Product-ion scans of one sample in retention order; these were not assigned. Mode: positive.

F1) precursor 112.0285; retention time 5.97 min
	75.0085=6%
	88.0253=12%
	90.0068=7%
	93.0208=52%
	98.0054=8%
	99.0212=19%
	100.1053=12%
	103.0220=7%
	112.0293=100%

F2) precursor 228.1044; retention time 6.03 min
	98.9743=7%
	115.0508=18%
	116.0568=12%
	136.9308=7%
	137.0234=4%
	165.0689=22%
	166.0529=7%
	173.0625=7%
	182.0944=31%
	186.9876=11%
	188.0978=11%
	191.1427=7%
	193.1330=13%
	197.0597=5%
	200.1004=5%
	200.1580=10%
	209.0455=7%
	209.0685=9%
	217.9350=10%
	228.1030=100%

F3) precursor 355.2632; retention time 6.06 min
	109.0994=48%
	119.0858=54%
	131.0032=44%
	145.0947=92%
	147.1198=76%
	159.1153=54%
	171.1164=79%
	173.1326=100%
	175.1368=52%
	176.1216=46%
	177.1029=51%
	184.1338=41%
	189.0956=46%
	189.1647=78%
	193.0908=49%
	201.1680=46%
	225.1655=43%
	227.1434=49%
	229.1423=63%
	249.1842=44%
	264.0505=41%
	267.0331=41%
	300.1449=43%
	318.1028=52%
	327.2589=62%
	337.2433=94%
	353.0855=46%
	353.2384=86%

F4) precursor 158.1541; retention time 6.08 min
	99.0200=13%
	112.0292=51%
	118.0776=8%
	143.0570=11%
	147.0295=17%
	158.1520=100%

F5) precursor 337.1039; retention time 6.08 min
	117.9537=7%
	118.0711=7%
	131.0748=6%
	133.1015=8%
	135.0834=5%
	137.8259=6%
	149.0144=8%
	149.1320=5%
	159.1092=5%
	161.0977=7%
	176.1145=6%
	196.0854=7%
	231.0041=6%
	232.1419=7%
	254.2079=5%
	261.0174=6%
	263.0207=6%
	295.0712=8%
	299.1717=10%
	304.1695=6%
	313.0753=5%
	313.1334=5%
	317.2185=11%
	321.1229=5%
	328.1677=6%
	331.1427=9%
	335.1489=12%
	337.1053=100%

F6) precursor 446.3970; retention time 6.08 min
	122.0610=2%
	135.1151=2%
	222.2178=3%
	223.2257=2%
	235.2036=2%
	242.1919=4%
	262.2166=6%
	300.2392=3%
	307.6749=3%
	342.2596=2%
	365.2928=3%
	391.2081=2%
	391.2470=2%
	408.1013=2%
	426.1516=3%
	428.3916=5%
	444.2325=4%
	444.2693=3%
	444.2983=2%
	444.3352=4%
	444.3863=100%
	446.3979=96%

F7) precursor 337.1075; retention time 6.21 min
	118.0652=14%
	140.8929=11%
	144.1845=8%
	145.0428=9%
	149.0110=10%
	151.0051=8%
	151.1458=12%
	153.0533=12%
	181.0968=11%
	185.0805=8%
	186.1470=9%
	187.0426=9%
	209.1000=13%
	217.1153=9%
	253.1951=8%
	265.1529=13%
	266.2256=9%
	271.1738=15%
	272.0802=11%
	279.1557=8%
	281.0257=9%
	283.0037=10%
	302.1853=14%
	308.1860=11%
	319.2214=14%
	325.1286=15%
	335.2113=14%
	337.1029=100%

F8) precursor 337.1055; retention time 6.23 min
	121.0613=10%
	142.0739=6%
	147.0751=6%
	159.0353=7%
	167.0244=7%
	173.0855=8%
	173.1268=8%
	187.1471=7%
	191.0848=9%
	191.1316=9%
	201.1299=6%
	207.0601=8%
	219.0151=6%
	221.0443=6%
	221.0810=9%
	231.1128=9%
	251.1252=7%
	263.0027=6%
	275.2022=6%
	280.9973=6%
	281.1897=14%
	284.0306=9%
	290.0828=6%
	316.6737=12%
	318.2110=7%
	335.1927=8%
	335.2274=16%
	337.1061=100%

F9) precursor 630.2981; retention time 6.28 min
	211.2400=3%
	238.0995=3%
	281.2255=3%
	353.2263=3%
	366.1511=3%
	382.1360=3%
	420.7133=3%
	483.2635=4%
	502.2392=9%
	503.2310=5%
	520.1862=3%
	520.2400=17%
	521.2401=6%
	524.2543=4%
	529.1907=3%
	538.2530=100%
	539.1671=3%
	539.2536=27%
	540.2537=10%
	541.2490=4%
	542.2064=3%
	556.2078=3%
	556.2652=38%
	557.2569=11%
	579.2813=3%
	615.2338=3%
	628.3154=5%
	630.3013=18%

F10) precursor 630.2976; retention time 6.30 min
	149.0134=5%
	208.9974=4%
	221.0528=5%
	230.1054=4%
	273.1319=4%
	295.0870=4%
	334.1835=5%
	351.2254=4%
	353.2318=5%
	454.0863=4%
	492.7678=4%
	502.2338=10%
	504.2332=5%
	519.1791=4%
	520.2377=26%
	521.2490=8%
	522.2325=5%
	537.9910=4%
	538.2523=100%
	539.2552=28%
	539.7472=4%
	541.2540=7%
	556.2645=22%
	557.2614=18%
	558.2712=4%
	586.6422=4%
	628.3201=4%
	630.2983=23%

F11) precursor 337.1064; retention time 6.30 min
	110.0740=9%
	115.0471=11%
	131.0039=7%
	134.0694=8%
	153.1274=8%
	163.0688=8%
	167.0637=10%
	183.9945=11%
	195.0162=10%
	197.0772=10%
	213.1598=8%
	233.1430=10%
	263.0042=23%
	263.1943=17%
	278.8638=8%
	281.1923=11%
	281.7766=8%
	283.2110=15%
	292.1375=7%
	292.2413=6%
	316.0409=10%
	317.1711=10%
	318.1405=9%
	319.2358=11%
	320.2964=12%
	321.0650=8%
	331.9937=7%
	337.1069=100%

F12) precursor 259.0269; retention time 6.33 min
	123.0438=10%
	129.0719=7%
	131.0109=17%
	134.0679=7%
	149.0131=29%
	157.0247=6%
	160.0525=6%
	167.0689=9%
	182.0790=6%
	182.9220=9%
	184.9887=29%
	186.9802=19%
	187.1495=9%
	203.0005=30%
	210.1192=8%
	215.0455=7%
	217.0495=13%
	217.1013=6%
	223.0511=100%
	224.1015=8%
	227.0652=4%
	240.2730=7%
	241.1375=9%
	255.1768=5%
	257.1221=6%
	257.1856=6%

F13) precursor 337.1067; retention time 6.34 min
	111.0454=10%
	122.0713=6%
	133.0655=9%
	133.1040=14%
	149.0104=15%
	151.0754=7%
	158.0914=9%
	161.1460=6%
	166.9765=7%
	169.0157=8%
	186.1402=7%
	204.0346=8%
	213.1051=9%
	218.0847=7%
	222.1120=6%
	235.0476=6%
	239.9160=8%
	246.1062=9%
	247.0601=9%
	256.0007=9%
	262.0984=8%
	275.1093=8%
	277.1896=6%
	299.1020=7%
	300.0327=9%
	318.1889=7%
	335.2262=12%
	337.1061=100%

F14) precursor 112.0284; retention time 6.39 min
	82.9773=7%
	84.0153=11%
	86.9719=6%
	90.0061=6%
	90.0144=7%
	93.0237=8%
	97.0072=7%
	97.0291=3%
	103.0234=6%
	106.0158=6%
	112.0279=100%

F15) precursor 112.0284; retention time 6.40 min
	82.9832=4%
	84.0135=4%
	88.0031=5%
	89.0023=4%
	93.0207=15%
	98.0060=2%
	99.0201=18%
	99.0448=4%
	100.0134=4%
	102.0259=4%
	103.0234=4%
	106.0278=4%
	109.0196=4%
	112.0276=100%

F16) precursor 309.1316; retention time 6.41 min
	116.9309=4%
	120.0865=4%
	124.0859=4%
	131.0649=5%
	133.0984=6%
	137.0564=5%
	149.0117=4%
	151.0772=5%
	152.1251=6%
	153.1274=5%
	155.0661=6%
	163.1113=7%
	169.0730=4%
	176.1169=8%
	185.8507=5%
	193.1201=4%
	204.8845=5%
	234.0324=5%
	237.0296=6%
	247.1529=4%
	249.0204=5%
	264.9310=5%
	269.0979=4%
	273.1852=4%
	292.1355=4%
	306.1364=5%
	307.1771=6%
	309.1322=100%

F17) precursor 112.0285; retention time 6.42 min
	75.0420=5%
	84.0095=4%
	90.0171=9%
	90.9475=4%
	93.0195=14%
	97.0106=5%
	100.9908=4%
	104.9497=5%
	106.0152=4%
	109.0191=6%
	109.9998=6%
	112.0279=100%

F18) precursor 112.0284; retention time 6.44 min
	83.0853=6%
	84.0146=10%
	88.0072=8%
	90.0182=4%
	93.0216=41%
	97.0254=6%
	99.0201=67%
	100.0136=6%
	100.0376=8%
	102.0232=8%
	106.0275=7%
	112.0275=100%

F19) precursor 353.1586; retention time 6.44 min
	128.0639=9%
	130.9968=9%
	146.9073=11%
	147.0054=10%
	160.0582=12%
	161.0919=10%
	202.0328=12%
	202.9082=14%
	206.1131=9%
	209.0626=10%
	214.0905=9%
	223.0529=16%
	249.0197=18%
	259.0247=17%
	276.8692=11%
	279.0730=13%
	279.1360=11%
	289.1278=10%
	301.1763=12%
	304.9784=9%
	311.9499=9%
	315.1832=11%
	318.1224=12%
	322.1793=9%
	333.2021=12%
	343.2227=11%
	351.2231=16%
	353.1542=100%

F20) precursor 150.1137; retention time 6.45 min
	89.0615=12%
	93.0689=11%
	98.9728=6%
	110.9730=8%
	112.0303=17%
	132.0047=17%
	150.1120=100%

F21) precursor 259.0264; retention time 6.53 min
	109.0996=10%
	131.0013=62%
	133.1034=12%
	149.0130=57%
	151.0051=13%
	166.9574=10%
	166.9802=45%
	167.0168=19%
	184.9858=40%
	185.0360=10%
	186.9873=11%
	187.1460=10%
	187.9238=8%
	202.9973=62%
	204.9827=20%
	205.1589=15%
	213.0015=11%
	219.0998=19%
	221.0385=9%
	222.9137=11%
	222.9904=10%
	223.0481=100%
	223.1233=8%
	223.2484=9%
	224.0509=17%
	238.0722=13%
	240.2700=18%
	259.0232=65%

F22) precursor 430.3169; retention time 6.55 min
	84.8797=3%
	85.0279=5%
	85.1038=3%
	133.0620=5%
	139.1131=2%
	158.0999=2%
	191.1227=3%
	221.1542=3%
	260.1334=3%
	262.0591=2%
	276.2231=3%
	287.2176=6%
	325.2345=4%
	343.1484=4%
	355.2701=6%
	356.8280=3%
	357.1245=3%
	357.2797=6%
	375.2798=3%
	382.1178=3%
	383.1924=3%
	393.2129=3%
	393.2841=3%
	411.2155=5%
	413.3102=3%
	419.2358=2%
	428.3291=3%
	430.3182=100%

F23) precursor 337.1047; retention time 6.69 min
	94.0668=7%
	134.0600=8%
	135.1195=6%
	154.1625=8%
	176.1072=24%
	204.1074=14%
	261.1038=8%
	261.1933=11%
	262.0597=6%
	263.0049=7%
	275.1584=8%
	279.1418=7%
	289.1909=30%
	298.1543=9%
	299.2014=6%
	301.2128=7%
	306.1744=12%
	306.6728=6%
	307.2019=6%
	308.2089=6%
	317.1922=7%
	317.2089=7%
	318.0919=6%
	318.1823=7%
	322.3953=7%
	335.1352=7%
	335.1946=33%
	337.1050=100%

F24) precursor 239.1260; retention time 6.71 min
	88.0373=6%
	113.0170=5%
	133.0989=4%
	146.0937=6%
	149.0116=9%
	152.0413=7%
	155.0264=8%
	166.9812=4%
	185.0235=8%
	201.0678=8%
	210.0772=6%
	221.1030=4%
	222.1019=13%
	223.0638=5%
	239.1252=100%

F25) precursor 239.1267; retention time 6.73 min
	81.0689=9%
	130.9969=13%
	149.0441=8%
	164.1078=7%
	165.1292=4%
	167.0206=8%
	181.1244=10%
	183.0813=11%
	192.1466=5%
	193.0332=7%
	201.0808=14%
	201.1105=9%
	228.0697=6%
	239.1279=100%

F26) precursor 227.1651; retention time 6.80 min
	84.9598=58%
	109.0674=73%
	115.0378=58%
	116.9840=47%
	117.9836=71%
	121.1018=42%
	134.0974=64%
	135.0817=49%
	147.0435=87%
	155.0363=58%
	157.9697=53%
	159.1100=67%
	164.1217=91%
	165.0085=44%
	178.1275=56%
	179.9853=42%
	180.1016=100%
	181.9508=40%
	188.0281=64%
	188.9611=51%
	191.0244=27%
	193.0094=60%
	193.0903=36%
	195.1411=96%
	199.0101=38%
	204.0871=76%
	213.1440=31%
	225.0255=40%

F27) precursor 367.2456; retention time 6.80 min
	117.0737=2%
	134.0585=1%
	156.1067=2%
	158.0613=2%
	165.0547=1%
	166.9712=2%
	177.1143=3%
	179.0639=1%
	183.0000=1%
	187.0298=2%
	190.0955=2%
	216.9574=2%
	225.0983=2%
	258.9556=2%
	274.9756=2%
	282.0840=2%
	299.1399=2%
	302.6790=2%
	306.1965=2%
	308.0243=2%
	320.1589=2%
	321.6644=2%
	323.1683=3%
	351.1562=3%
	365.0783=2%
	365.1354=4%
	365.2343=12%
	367.2473=100%

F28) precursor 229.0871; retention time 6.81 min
	117.0721=12%
	122.1049=14%
	130.9908=6%
	131.0469=11%
	133.0993=10%
	149.0111=16%
	161.0852=13%
	163.9448=12%
	167.0213=14%
	170.0811=9%
	175.0392=32%
	179.9851=9%
	181.9447=5%
	184.0069=15%
	186.0676=9%
	186.9483=24%
	187.9479=15%
	209.0573=38%
	212.9409=5%
	213.0599=7%
	229.0855=100%

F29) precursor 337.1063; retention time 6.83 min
	81.0708=9%
	134.0625=9%
	149.0100=11%
	149.0726=8%
	151.1108=10%
	154.1605=14%
	176.1078=28%
	185.0219=8%
	205.0237=8%
	223.0514=8%
	258.9985=8%
	261.1535=10%
	261.1958=9%
	263.0047=8%
	272.8784=9%
	289.1914=69%
	290.1899=15%
	293.0858=8%
	298.1535=9%
	301.1912=15%
	307.1853=11%
	311.1485=10%
	317.1938=18%
	320.2271=10%
	325.0725=8%
	335.2072=86%
	335.2714=10%
	337.1046=100%

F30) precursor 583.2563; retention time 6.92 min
	86.0950=4%
	125.0026=5%
	170.9966=4%
	180.9259=4%
	182.0787=4%
	184.0715=14%
	199.0742=4%
	221.1055=4%
	230.1195=4%
	237.1162=4%
	238.1069=9%
	251.1202=6%
	252.1361=4%
	256.9807=4%
	343.1305=18%
	402.1904=5%
	415.1844=5%
	495.2041=11%
	496.2136=5%
	509.2277=6%
	541.0270=5%
	553.2164=4%
	555.2208=5%
	566.2414=8%
	566.3137=4%
	580.3384=7%
	581.2372=7%
	583.2556=100%

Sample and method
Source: Mus musculus
Instrument: maXis
Sample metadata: material: liver; treatment: poly I:C, no Streptococcus
Data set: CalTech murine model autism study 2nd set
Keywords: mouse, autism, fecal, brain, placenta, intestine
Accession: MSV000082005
